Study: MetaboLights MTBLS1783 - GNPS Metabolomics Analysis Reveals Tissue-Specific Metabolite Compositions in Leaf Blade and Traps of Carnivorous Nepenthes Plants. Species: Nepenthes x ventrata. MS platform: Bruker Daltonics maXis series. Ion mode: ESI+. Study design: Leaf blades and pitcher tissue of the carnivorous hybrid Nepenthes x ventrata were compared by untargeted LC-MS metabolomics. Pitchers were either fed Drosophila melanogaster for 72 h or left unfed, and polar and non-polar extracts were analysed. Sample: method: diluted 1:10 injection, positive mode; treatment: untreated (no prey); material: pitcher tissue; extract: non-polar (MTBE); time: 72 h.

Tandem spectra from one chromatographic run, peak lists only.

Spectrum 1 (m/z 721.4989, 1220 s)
59.0606: 1.000; 90.9754: 0.163; 90.9952: 0.101; 103.0126: 0.106; 104.9886: 0.114
127.0756: 0.155; 150.9759: 0.119; 158.9673: 0.070; 219.0975: 0.114; 230.9651: 0.111
240.9693: 0.134; 311.9214: 0.093; 313.1696: 0.090; 389.2839: 0.072; 393.1904: 0.062
398.2820: 0.067; 403.2515: 0.114; 451.9295: 0.085; 451.9719: 0.080; 458.9385: 0.062
495.1939: 0.065; 551.3273: 0.121; 586.9731: 0.052; 595.0018: 0.070; 632.8068: 0.052
664.4493: 0.106; 703.4857: 0.052; 721.5069: 0.080

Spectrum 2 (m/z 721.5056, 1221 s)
59.0603: 1.000; 60.0620: 0.103; 81.0682: 0.108; 226.9553: 0.084; 244.8468: 0.108
316.9655: 0.070; 332.0471: 0.073; 366.9071: 0.089; 397.2787: 0.065; 410.1602: 0.054
444.9312: 0.076; 465.1141: 0.097; 517.9485: 0.089; 708.8017: 0.078

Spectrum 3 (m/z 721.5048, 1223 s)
59.0610: 1.000; 104.9919: 0.085; 133.0856: 0.059; 139.1822: 0.148; 172.9786: 0.101
209.1173: 0.116; 210.1489: 0.065; 247.0155: 0.051; 270.9804: 0.053; 288.0184: 0.039
295.9129: 0.071; 303.0003: 0.069; 329.2578: 0.053; 336.1422: 0.075; 378.9141: 0.047
393.9602: 0.055; 404.2651: 0.059; 432.9416: 0.055; 435.1418: 0.049; 448.9099: 0.051
449.1989: 0.059; 449.2263: 0.051; 495.2530: 0.045; 597.5401: 0.045; 663.4440: 0.063
702.7056: 0.045; 719.5483: 0.049

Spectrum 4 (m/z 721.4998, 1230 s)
59.0349: 0.115; 59.0596: 1.000; 60.0621: 0.103; 90.9759: 0.199; 104.9927: 0.094
107.9642: 0.065; 132.9882: 0.094; 178.0047: 0.170; 240.9686: 0.082; 242.8441: 0.070
248.9174: 0.077; 266.1429: 0.084; 292.8581: 0.101; 311.1145: 0.062; 334.9716: 0.048
355.1341: 0.065; 383.2195: 0.065; 385.2197: 0.089; 435.0574: 0.101; 479.2572: 0.058
489.8348: 0.084; 495.8647: 0.062; 603.7418: 0.065; 606.9251: 0.060; 641.8649: 0.053
653.2934: 0.048; 653.8554: 0.101

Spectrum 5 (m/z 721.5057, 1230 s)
59.0143: 0.109; 59.0601: 1.000; 120.9851: 0.095; 128.0677: 0.089; 146.9800: 0.044
158.9653: 0.081; 177.0581: 0.072; 179.1413: 0.083; 226.9483: 0.058; 228.1998: 0.080
341.0213: 0.060; 394.9000: 0.072; 405.1963: 0.046; 422.1934: 0.052; 448.9127: 0.044
495.2759: 0.076; 498.0344: 0.097; 499.3204: 0.050; 502.8861: 0.068; 573.3641: 0.044
657.1421: 0.076; 662.8309: 0.072; 705.3454: 0.044; 705.8101: 0.056; 718.5978: 0.040

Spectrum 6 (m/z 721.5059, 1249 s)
59.0601: 1.000; 86.1026: 0.086; 90.9779: 0.122; 104.9927: 0.077; 106.9490: 0.095
205.0490: 0.079; 216.9188: 0.125; 217.9261: 0.045; 218.9262: 0.048; 226.9808: 0.061
230.9413: 0.093; 252.9644: 0.059; 297.1096: 0.077; 339.1461: 0.066; 365.0895: 0.061
395.1318: 0.077; 419.1689: 0.050; 437.9610: 0.045; 444.4291: 0.057; 447.0986: 0.073
581.8837: 0.091; 721.5031: 0.077

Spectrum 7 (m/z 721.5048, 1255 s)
59.0601: 1.000; 150.0296: 0.081; 214.9873: 0.069; 230.9412: 0.102; 232.9786: 0.083
240.9657: 0.083; 247.0932: 0.081; 257.9587: 0.074; 262.1222: 0.071; 313.1543: 0.119
396.6629: 0.064; 398.2870: 0.069; 423.0959: 0.069; 435.9706: 0.071; 463.2342: 0.083
495.2754: 0.055; 498.9706: 0.048; 521.2761: 0.050; 559.3203: 0.074; 583.0266: 0.062
721.5128: 0.193

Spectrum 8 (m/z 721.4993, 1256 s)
59.0603: 1.000; 71.0838: 0.097; 90.9753: 0.097; 128.9628: 0.078; 176.0300: 0.105
220.0109: 0.060; 226.1895: 0.080; 226.9492: 0.245; 240.9692: 0.090; 244.9534: 0.093
285.9191: 0.078; 301.0096: 0.083; 341.3254: 0.057; 385.2678: 0.080; 387.8562: 0.070
391.1703: 0.052; 394.8868: 0.085; 469.0429: 0.070; 495.2598: 0.078; 503.1129: 0.057
580.1068: 0.055; 580.8798: 0.057; 718.6282: 0.100; 719.5854: 0.057

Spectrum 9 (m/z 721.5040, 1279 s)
59.0606: 1.000; 59.0814: 0.158; 73.0496: 0.088; 87.0469: 0.129; 139.1109: 0.086
153.0911: 0.081; 205.1207: 0.079; 228.2136: 0.122; 229.0425: 0.081; 236.9729: 0.056
240.8503: 0.099; 257.1908: 0.097; 264.9352: 0.052; 265.2166: 0.070; 331.7128: 0.113
355.1526: 0.106; 372.9619: 0.095; 390.9677: 0.093; 482.0188: 0.056; 531.2200: 0.065
538.8146: 0.050; 587.1016: 0.054

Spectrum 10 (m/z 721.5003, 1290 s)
59.0608: 1.000; 59.0752: 0.159; 214.9654: 0.111; 226.9546: 0.070; 226.9862: 0.059
230.9359: 0.081; 247.1323: 0.072; 262.9568: 0.107; 397.2764: 0.059; 550.2751: 0.065
607.3409: 0.065; 663.4600: 0.063; 721.5004: 0.068

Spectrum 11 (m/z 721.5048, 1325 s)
59.0608: 1.000; 191.1797: 0.071; 206.8726: 0.081; 206.8951: 0.095; 216.9251: 0.061
300.9175: 0.066; 303.1511: 0.083; 347.0101: 0.056; 383.2115: 0.086; 397.2707: 0.076
439.2124: 0.100; 444.9647: 0.078; 493.1788: 0.066; 516.2103: 0.056; 592.1193: 0.051
597.4141: 0.068; 692.7794: 0.083; 719.5100: 0.051; 721.5048: 0.071

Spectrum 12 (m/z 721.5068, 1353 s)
59.0606: 1.000; 60.0623: 0.137; 145.0256: 0.087; 230.9393: 0.103; 233.1578: 0.121
349.1855: 0.071; 385.0651: 0.082; 397.2786: 0.082; 401.6775: 0.068; 410.8248: 0.082
442.6852: 0.055; 514.2439: 0.071; 521.3126: 0.074; 561.0092: 0.061; 652.3235: 0.055
660.3485: 0.058; 670.3942: 0.055; 719.4535: 0.092; 721.4995: 0.068

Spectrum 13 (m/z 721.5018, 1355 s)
45.0270: 0.095; 59.0595: 1.000; 60.0766: 0.136; 133.0861: 0.097; 137.0995: 0.119
248.8846: 0.051; 249.0847: 0.083; 259.1247: 0.083; 268.9572: 0.095; 283.9776: 0.085
379.0116: 0.066; 382.9105: 0.071; 386.9651: 0.080; 461.2916: 0.056; 515.8713: 0.054
543.1860: 0.117; 552.3270: 0.068; 585.0573: 0.085; 594.9923: 0.095; 597.3355: 0.061
607.3932: 0.071

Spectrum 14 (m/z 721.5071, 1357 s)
59.0605: 1.000; 60.0634: 0.077; 137.0582: 0.077; 193.0178: 0.061; 196.9790: 0.109
217.9230: 0.101; 227.2001: 0.128; 228.2028: 0.096; 257.1173: 0.077; 298.1492: 0.090
339.0276: 0.061; 443.1952: 0.074; 448.8795: 0.069; 473.8735: 0.061; 495.2861: 0.106
517.1970: 0.064; 531.2623: 0.085; 551.3332: 0.093; 679.1691: 0.077; 721.5062: 0.096

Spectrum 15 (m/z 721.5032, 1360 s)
49.0675: 0.101; 59.0609: 1.000; 84.0779: 0.069; 99.0453: 0.119; 124.0835: 0.112
189.0634: 0.074; 216.9238: 0.072; 312.9004: 0.069; 397.2656: 0.085; 461.2557: 0.123
471.3672: 0.072; 495.2629: 0.065; 567.7103: 0.074; 584.8862: 0.049; 607.1559: 0.067
607.4078: 0.076; 721.4965: 0.092

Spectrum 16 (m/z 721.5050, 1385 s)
59.0605: 1.000; 60.0657: 0.070; 151.1120: 0.089; 172.9801: 0.155; 187.1143: 0.089
189.0150: 0.115; 227.9599: 0.098; 266.9846: 0.082; 325.0569: 0.061; 332.0743: 0.052
349.1172: 0.068; 371.1608: 0.063; 383.0641: 0.101; 421.1187: 0.126; 444.9352: 0.047
496.2676: 0.063; 511.0001: 0.080; 651.3966: 0.077; 721.5114: 0.169

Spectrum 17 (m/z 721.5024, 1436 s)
59.0614: 1.000; 90.9764: 0.077; 158.9612: 0.074; 172.9799: 0.068; 175.9784: 0.090
187.0347: 0.050; 191.1094: 0.097; 216.9181: 0.054; 226.9491: 0.079; 285.9489: 0.045
287.1964: 0.065; 300.9772: 0.059; 337.2053: 0.050; 366.9154: 0.052; 379.0084: 0.054
436.0845: 0.050; 454.3553: 0.061; 495.3514: 0.054; 516.9685: 0.061; 593.2942: 0.068
652.8763: 0.045; 721.5083: 0.106

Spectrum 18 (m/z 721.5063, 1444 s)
59.0605: 1.000; 90.9762: 0.196; 121.1046: 0.109; 187.1850: 0.061; 190.9224: 0.092
211.0958: 0.061; 216.9171: 0.076; 226.9509: 0.120; 240.9686: 0.052; 348.8234: 0.068
354.0882: 0.052; 376.9457: 0.068; 430.9124: 0.066; 437.2345: 0.064; 447.8978: 0.061
477.7551: 0.132; 502.8825: 0.080; 505.8735: 0.083; 521.1747: 0.073; 586.8817: 0.101
633.3312: 0.050

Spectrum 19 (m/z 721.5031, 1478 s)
59.0606: 1.000; 60.0637: 0.076; 90.9778: 0.082; 146.9997: 0.065; 158.9637: 0.110
172.9786: 0.044; 174.9973: 0.049; 184.1777: 0.072; 216.9207: 0.051; 226.9489: 0.186
232.9602: 0.038; 242.0247: 0.049; 244.9546: 0.068; 271.0655: 0.082; 300.9775: 0.057
347.1855: 0.080; 384.8690: 0.049; 412.0627: 0.097; 422.1490: 0.042; 436.8788: 0.093
447.9042: 0.040; 496.2761: 0.074; 502.8865: 0.065; 505.1697: 0.055; 541.1197: 0.055
549.0885: 0.059; 587.2137: 0.065; 627.2985: 0.042; 638.9525: 0.038; 650.8741: 0.044
684.3851: 0.063; 708.8185: 0.049; 721.5075: 0.139

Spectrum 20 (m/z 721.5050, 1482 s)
59.0608: 1.000; 60.0672: 0.091; 90.9763: 0.063; 172.9783: 0.112; 177.0895: 0.080
214.9657: 0.074; 216.9212: 0.065; 218.9171: 0.052; 226.9483: 0.048; 227.2058: 0.061
243.9386: 0.076; 252.9652: 0.056; 254.9864: 0.089; 270.9780: 0.067; 323.0121: 0.050
323.0678: 0.047; 337.0113: 0.037; 367.0730: 0.048; 415.1735: 0.089; 434.8987: 0.052
447.9005: 0.063; 448.9162: 0.060; 512.9274: 0.065; 521.2426: 0.056; 551.3158: 0.050
721.5146: 0.097

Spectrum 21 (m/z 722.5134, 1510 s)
59.0607: 1.000; 60.0657: 0.174; 60.0826: 0.099; 104.9800: 0.086; 104.9914: 0.113
158.9633: 0.083; 177.9574: 0.107; 226.9510: 0.190; 227.1978: 0.059; 244.9398: 0.072
248.9176: 0.075; 254.9481: 0.080; 256.9903: 0.089; 277.9067: 0.075; 281.8446: 0.118
291.9337: 0.064; 313.0681: 0.107; 332.9970: 0.072; 371.0040: 0.070; 383.1084: 0.172
433.0968: 0.064; 495.2629: 0.072; 507.0450: 0.089; 556.2648: 0.164; 583.2798: 0.064

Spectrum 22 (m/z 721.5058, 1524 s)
59.0604: 1.000; 60.0626: 0.137; 158.9610: 0.113; 172.9742: 0.064; 208.9578: 0.083
244.9188: 0.110; 256.9606: 0.062; 297.9921: 0.131; 420.0077: 0.067; 458.9842: 0.067
520.1118: 0.056; 570.4326: 0.072; 583.8727: 0.054; 587.3206: 0.121; 640.1073: 0.059
721.5111: 0.054

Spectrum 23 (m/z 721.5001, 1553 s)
57.9644: 0.125; 59.0601: 1.000; 60.0791: 0.109; 80.9476: 0.134; 91.0631: 0.134
134.9999: 0.101; 158.9621: 0.095; 172.9804: 0.128; 216.9240: 0.084; 226.9478: 0.106
243.9398: 0.068; 246.8455: 0.082; 271.1954: 0.095; 285.8376: 0.071; 313.0949: 0.076
315.1982: 0.068; 326.9514: 0.071; 329.2489: 0.104; 335.2221: 0.134; 400.8272: 0.071
403.0679: 0.063; 459.1483: 0.079; 505.8744: 0.087; 595.8863: 0.076

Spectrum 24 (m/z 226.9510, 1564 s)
55.0542: 0.080; 67.0555: 0.062; 69.0682: 0.047; 81.0297: 0.078; 81.0746: 0.118
90.9762: 1.000; 91.0533: 0.365; 107.0394: 0.105; 107.0831: 0.144; 109.0638: 0.049
111.1180: 0.056; 113.0845: 0.080; 121.1018: 0.045; 123.0636: 0.068; 130.0385: 0.089
135.1141: 0.070; 144.0183: 0.089; 163.0797: 0.049; 168.1021: 0.074; 178.0761: 0.070
185.0974: 0.087; 198.1484: 0.082

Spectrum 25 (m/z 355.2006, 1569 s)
59.0626: 0.036; 69.0688: 0.036; 79.0207: 0.020; 81.0130: 0.035; 81.0689: 0.024
82.9455: 0.032; 84.0821: 0.115; 86.0964: 1.000; 87.1025: 0.048; 89.0612: 0.036
90.9764: 0.049; 91.0534: 0.804; 92.0581: 0.029; 94.0772: 0.025; 106.0793: 0.032
117.1085: 0.031; 122.0674: 0.029; 125.0942: 0.020; 127.1112: 0.034; 138.0604: 0.021
145.0508: 0.021; 146.0568: 0.025; 160.0767: 0.050; 163.1497: 0.029; 165.0900: 0.021
175.0968: 0.026; 178.0840: 0.029; 179.1389: 0.029; 197.0750: 0.026; 235.2055: 0.028
245.1268: 0.030; 248.1499: 0.024; 263.1385: 0.152; 295.2812: 0.027; 331.3036: 0.020
355.2052: 0.164

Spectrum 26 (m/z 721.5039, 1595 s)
59.0607: 1.000; 171.0601: 0.071; 191.0475: 0.101; 216.9247: 0.093; 222.9766: 0.071
228.9600: 0.106; 236.9787: 0.087; 246.9099: 0.071; 252.9712: 0.082; 348.2924: 0.082
362.9202: 0.061; 409.9479: 0.101; 434.9144: 0.061; 447.9648: 0.103; 590.8795: 0.093
719.3289: 0.074; 719.5273: 0.074; 721.4999: 0.119

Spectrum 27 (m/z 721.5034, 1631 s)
58.9529: 0.068; 59.0606: 1.000; 60.0572: 0.090; 90.9752: 0.064; 105.0259: 0.071
195.1257: 0.118; 226.9519: 0.064; 240.9637: 0.059; 272.9756: 0.059; 298.8411: 0.057
333.0994: 0.071; 433.1238: 0.101; 436.8898: 0.047; 458.9527: 0.059; 504.9860: 0.087
588.2039: 0.064; 693.2295: 0.066

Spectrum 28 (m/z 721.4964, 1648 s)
45.0412: 0.081; 59.0603: 1.000; 60.0668: 0.076; 95.0478: 0.200; 104.9902: 0.125
107.9659: 0.081; 109.0979: 0.088; 127.1138: 0.066; 133.0822: 0.078; 133.1169: 0.095
165.0549: 0.083; 170.9851: 0.093; 216.9203: 0.083; 223.0770: 0.059; 226.9497: 0.274
227.2027: 0.059; 246.8640: 0.059; 328.1276: 0.088; 352.8867: 0.125; 381.2116: 0.083
390.9538: 0.066; 402.9221: 0.068; 434.8997: 0.064; 439.8966: 0.061; 447.8321: 0.098
448.8535: 0.059; 451.2111: 0.117; 662.0798: 0.108; 710.9504: 0.073

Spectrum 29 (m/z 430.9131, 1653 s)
73.0282: 0.103; 89.0622: 0.084; 90.9765: 0.573; 93.0569: 0.133; 105.0692: 0.070
109.1303: 0.126; 117.0897: 0.082; 119.0886: 0.070; 134.0874: 0.082; 158.9640: 0.224
177.1146: 0.068; 187.0968: 0.105; 191.9052: 0.091; 197.7745: 0.135; 199.8811: 0.061
226.9525: 1.000; 283.1512: 0.075; 351.0804: 0.070; 413.7193: 0.100; 429.2545: 0.051

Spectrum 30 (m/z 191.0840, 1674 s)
59.0477: 0.136; 71.0600: 1.000; 77.0376: 0.055; 78.9849: 1.000; 79.9891: 0.090
96.9934: 0.668; 98.9919: 0.112; 115.0046: 0.136; 122.0239: 0.096; 122.9725: 0.069
123.0966: 0.086; 146.0641: 0.098; 148.0565: 0.055; 149.0390: 0.043; 154.9598: 0.079
164.0752: 0.086; 173.0782: 0.043; 180.0702: 0.057; 191.0820: 0.609
